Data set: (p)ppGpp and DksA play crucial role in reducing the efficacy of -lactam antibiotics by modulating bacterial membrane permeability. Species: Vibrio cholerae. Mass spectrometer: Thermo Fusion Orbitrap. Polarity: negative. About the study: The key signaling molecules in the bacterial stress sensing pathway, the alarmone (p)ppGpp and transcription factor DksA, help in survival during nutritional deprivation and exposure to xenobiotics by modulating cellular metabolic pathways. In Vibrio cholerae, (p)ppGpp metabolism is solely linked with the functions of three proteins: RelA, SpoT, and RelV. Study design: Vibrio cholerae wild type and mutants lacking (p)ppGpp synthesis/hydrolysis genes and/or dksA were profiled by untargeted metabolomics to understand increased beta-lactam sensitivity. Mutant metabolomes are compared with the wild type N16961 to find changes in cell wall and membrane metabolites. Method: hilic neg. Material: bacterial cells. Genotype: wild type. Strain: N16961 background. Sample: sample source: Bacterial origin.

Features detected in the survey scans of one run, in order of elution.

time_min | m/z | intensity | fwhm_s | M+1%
7.32 | 994.9559 | 1.9e4 | 14 | -
7.32 | 628.9660 | 1.9e4 | 11 | -
7.32 | 140.9632 | 1.6e4 | 17 | -
7.32 | 496.0100 | 1.5e4 | 12 | -
7.32 | 546.9625 | 1.5e4 | 16 | -
7.32 | 594.9761 | 1.5e4 | 16 | -
7.32 | 281.9817 | 1.3e4 | 16 | -
7.35 | 838.0436 | 5.8e4 | 11 | -
7.35 | 586.9746 | 5.4e4 | 17 | -
7.35 | 743.9731 | 5.4e4 | 14 | -
7.35 | 854.9978 | 4.8e4 | 12 | -
7.35 | 784.9741 | 3.8e4 | 11 | -
7.35 | 198.9755 | 3.8e4 | 19 | -
7.35 | 866.9774 | 3.7e4 | 12 | -
7.35 | 620.9683 | 3.7e4 | 14 | -
7.35 | 729.9759 | 3.7e4 | 14 | -
7.35 | 587.9824 | 3.5e4 | 9 | -
7.35 | 703.0289 | 3.3e4 | 12 | -
7.35 | 225.1108 | 3.3e4 | 19 | -
7.35 | 610.9883 | 2.8e4 | 14 | -
7.35 | 140.9140 | 2.5e4 | 17 | -
7.35 | 769.0102 | 2.5e4 | 14 | -
7.35 | 141.0699 | 2.4e4 | 16 | -
7.35 | 688.9739 | 2.2e4 | 14 | -
7.35 | 855.4990 | 1.8e4 | 9 | -
7.35 | 141.0438 | 1.6e4 | 19 | -
7.35 | 897.9464 | 1.6e4 | 14 | -
7.35 | 182.0128 | 1.5e4 | 19 | -
7.35 | 617.2236 | 1.3e4 | 14 | -
7.38 | 802.0159 | 5.6e4 | 9 | -
7.38 | 616.4967 | 5.1e4 | 11 | -
7.38 | 895.9991 | 4.8e4 | 11 | -
7.38 | 141.1149 | 4.8e4 | 16 | -
7.38 | 751.4825 | 4.1e4 | 14 | 49
7.38 | 348.9664 | 3.0e4 | 17 | -
7.38 | 386.9323 | 2.7e4 | 16 | -
7.38 | 223.0623 | 2.6e4 | 14 | -
7.38 | 316.9842 | 1.8e4 | 16 | -
7.38 | 141.0684 | 1.8e4 | 17 | -
7.38 | 141.2011 | 1.7e4 | 17 | -
7.38 | 587.4759 | 1.6e4 | 12 | -
7.38 | 703.4731 | 1.5e4 | 12 | -
7.41 | 768.5236 | 5.7e4 | 11 | -
7.41 | 127.9964 | 5.6e4 | 19 | -
7.41 | 843.0172 | 5.5e4 | 9 | -
7.41 | 809.5247 | 5.4e4 | 9 | -
7.41 | 973.0293 | 4.9e4 | 11 | -
7.41 | 691.4925 | 4.7e4 | 9 | -
7.41 | 884.0182 | 4.7e4 | 11 | 55
7.41 | 903.5085 | 4.7e4 | 9 | -
7.41 | 720.0115 | 4.7e4 | 11 | -
7.41 | 702.9713 | 4.5e4 | 14 | -
7.41 | 897.5311 | 4.3e4 | 14 | -
7.41 | 567.9862 | 4.2e4 | 12 | -
7.41 | 937.0006 | 4.1e4 | 11 | -
7.41 | 872.0377 | 4.0e4 | 12 | -
7.41 | 669.4796 | 3.9e4 | 12 | -
7.41 | 913.0390 | 3.8e4 | 12 | -
7.41 | 833.4859 | 3.5e4 | 9 | -
7.41 | 82.0031 | 3.3e4 | 16 | -
7.41 | 679.0099 | 3.3e4 | 9 | -
7.41 | 347.0200 | 3.2e4 | 17 | -
7.41 | 955.9888 | 3.2e4 | 11 | -
7.41 | 879.5473 | 3.1e4 | 9 | -
7.41 | 550.9494 | 2.9e4 | 17 | -
7.41 | 944.5097 | 2.7e4 | 11 | -
7.41 | 686.5197 | 2.7e4 | 9 | -
7.41 | 797.5440 | 2.7e4 | 11 | -
7.41 | 166.9937 | 2.7e4 | 21 | -
7.41 | 925.0188 | 2.6e4 | 9 | -
7.41 | 446.9638 | 2.6e4 | 16 | -
7.41 | 802.5164 | 2.4e4 | 9 | -
7.41 | 961.5496 | 2.3e4 | 9 | -
7.41 | 691.2092 | 2.3e4 | 12 | -
7.41 | 445.9884 | 2.3e4 | 14 | -
7.41 | 528.9672 | 2.2e4 | 17 | -
7.41 | 332.0034 | 2.0e4 | 17 | -
7.41 | 770.9778 | 1.5e4 | 11 | -
7.41 | 398.9880 | 1.2e4 | 16 | -
7.44 | 813.9958 | 6.0e4 | 11 | -
7.44 | 944.0079 | 6.0e4 | 11 | -
7.44 | 687.0076 | 5.7e4 | 16 | -
7.44 | 932.0276 | 5.5e4 | 11 | 72
7.44 | 282.9759 | 5.3e4 | 19 | -
7.44 | 891.5282 | 5.3e4 | 7 | -
7.44 | 821.5051 | 4.8e4 | 11 | -
7.44 | 947.0330 | 4.8e4 | 12 | -
7.44 | 966.0213 | 4.1e4 | 7 | -
7.44 | 912.9515 | 4.1e4 | 14 | -
7.44 | 645.0165 | 3.9e4 | 9 | -
7.44 | 727.5217 | 3.9e4 | 11 | -
7.44 | 223.0605 | 3.8e4 | 16 | -
7.44 | 594.9899 | 3.8e4 | 14 | -
7.44 | 756.0410 | 3.6e4 | 12 | -
7.44 | 673.0283 | 3.6e4 | 14 | -
7.44 | 799.0010 | 3.5e4 | 7 | -
7.44 | 222.9807 | 3.1e4 | 9 | -
7.44 | 553.0117 | 3.0e4 | 16 | -
7.44 | 954.0409 | 3.0e4 | 11 | -
7.44 | 838.5457 | 2.8e4 | 9 | -
7.44 | 907.9797 | 2.7e4 | 12 | -
7.44 | 603.9730 | 2.7e4 | 7 | -
7.44 | 628.4778 | 2.7e4 | 14 | -
7.44 | 127.0189 | 2.6e4 | 16 | -
7.44 | 987.0149 | 2.5e4 | 11 | -
7.44 | 942.9992 | 2.2e4 | 12 | -
7.44 | 676.9936 | 2.2e4 | 11 | -
7.44 | 920.5488 | 2.2e4 | 11 | -
7.44 | 764.9767 | 2.2e4 | 12 | -
7.44 | 858.0112 | 1.9e4 | 9 | -
7.44 | 600.9707 | 1.8e4 | 17 | -
7.44 | 966.5237 | 1.8e4 | 9 | -
7.44 | 954.5429 | 1.4e4 | 9 | -
7.44 | 292.0034 | 1.2e4 | 14 | -
7.46 | 664.9840 | 5.4e4 | 5 | -
7.46 | 582.9805 | 5.4e4 | 9 | -
7.46 | 705.9859 | 5.2e4 | 9 | -
7.46 | 140.9185 | 4.8e4 | 19 | -
7.46 | 140.9934 | 4.2e4 | 12 | -
7.46 | 787.9881 | 4.0e4 | 10 | -
7.46 | 942.9410 | 3.7e4 | 17 | -
7.46 | 717.9671 | 3.6e4 | 7 | -
7.46 | 545.9730 | 3.5e4 | 16 | -
7.46 | 740.9589 | 3.4e4 | 16 | -
7.46 | 658.9552 | 2.8e4 | 19 | -
7.46 | 712.9635 | 2.8e4 | 9 | -
7.46 | 606.9990 | 2.7e4 | 9 | -
7.46 | 837.9569 | 2.1e4 | 14 | -
7.46 | 840.9713 | 2.1e4 | 14 | -
7.46 | 682.9737 | 1.9e4 | 14 | -
7.49 | 426.9615 | 5.7e4 | 9 | -
7.49 | 450.9801 | 4.4e4 | 21 | -
7.49 | 143.9912 | 3.1e4 | 21 | -
7.49 | 630.9602 | 2.7e4 | 7 | -
7.49 | 368.9768 | 2.6e4 | 23 | -
7.49 | 320.9712 | 2.5e4 | 25 | -
7.49 | 402.9745 | 2.0e4 | 19 | -
7.49 | 606.9418 | 1.8e4 | 12 | -
7.52 | 142.9959 | 3.7e4 | 39 | -
7.52 | 204.9706 | 2.0e4 | 7 | -
7.52 | 548.9572 | 1.7e4 | 7 | -
7.52 | 286.9739 | 1.6e4 | 7 | -
7.52 | 704.9197 | 6.4e3 | 12 | -
7.55 | 262.9553 | 6.0e4 | 21 | -
7.55 | 344.9584 | 4.2e4 | 14 | -
7.55 | 524.9386 | 1.7e4 | 14 | -
7.55 | 466.9540 | 1.6e4 | 9 | -
7.55 | 384.9510 | 1.5e4 | 11 | -
7.55 | 100.9855 | 1.4e4 | 12 | -
7.55 | 566.9229 | 1.1e4 | 11 | -
7.55 | 646.9342 | 9.4e3 | 11 | -
7.55 | 304.9400 | 8.7e3 | 11 | -
7.55 | 614.9288 | 7.7e3 | 9 | -
7.55 | 450.9227 | 6.3e3 | 9 | -
7.55 | 76.9588 | 5.7e3 | 12 | -
7.58 | 376.9636 | 2.3e4 | 25 | -
7.58 | 336.9453 | 1.8e4 | 14 | -
7.58 | 302.9478 | 1.7e4 | 12 | -
7.58 | 442.9355 | 1.6e4 | 21 | -
7.58 | 402.9170 | 1.5e4 | 14 | -
7.58 | 458.9669 | 1.5e4 | 19 | -
7.58 | 400.9248 | 1.4e4 | 19 | -
7.58 | 207.0462 | 1.4e4 | 9 | -
7.58 | 484.9198 | 1.2e4 | 7 | -
7.58 | 582.8972 | 1.2e4 | 14 | -
7.58 | 118.9516 | 1.1e4 | 34 | -
7.58 | 222.9368 | 1.1e4 | 11 | -
7.58 | 418.9484 | 1.1e4 | 12 | -
7.58 | 298.9318 | 9.4e3 | 35 | -
7.58 | 482.9280 | 9.4e3 | 14 | -
7.58 | 289.0495 | 9.4e3 | 9 | -
7.58 | 606.8587 | 8.6e3 | 7 | -
7.58 | 248.9396 | 8.3e3 | 12 | -
7.58 | 564.9313 | 7.9e3 | 12 | -
7.58 | 442.9092 | 7.9e3 | 12 | -
7.58 | 622.8901 | 7.0e3 | 12 | -
7.58 | 630.9029 | 6.8e3 | 11 | -
7.58 | 524.9127 | 6.5e3 | 7 | -
7.58 | 548.8998 | 5.0e3 | 12 | -
7.61 | 320.9140 | 1.3e4 | 23 | -
7.61 | 418.8909 | 1.2e4 | 23 | -
7.61 | 540.9126 | 1.2e4 | 39 | -
7.61 | 435.2697 | 1.1e4 | 80 | -
7.61 | 500.8938 | 1.0e4 | 18 | -
7.61 | 124.0421 | 9.0e3 | 7 | -
7.61 | 111.0273 | 7.8e3 | 7 | -
7.61 | 368.9197 | 6.9e3 | 9 | -
7.61 | 144.9753 | 6.5e3 | 21 | -
7.61 | 580.9048 | 5.8e3 | 16 | -
7.61 | 404.9144 | 5.1e3 | 14 | -
7.64 | 238.9108 | 2.5e4 | 32 | -
7.64 | 220.9446 | 2.1e4 | 19 | -
7.64 | 294.8773 | 9.9e3 | 34 | -
7.64 | 240.9080 | 7.7e3 | 25 | -
7.64 | 384.8936 | 7.7e3 | 16 | -
7.64 | 302.8905 | 7.5e3 | 34 | -
7.64 | 458.8836 | 7.2e3 | 19 | -
7.64 | 278.9034 | 6.4e3 | 18 | -
7.64 | 466.8966 | 6.1e3 | 11 | -
7.64 | 400.8675 | 5.9e3 | 50 | -
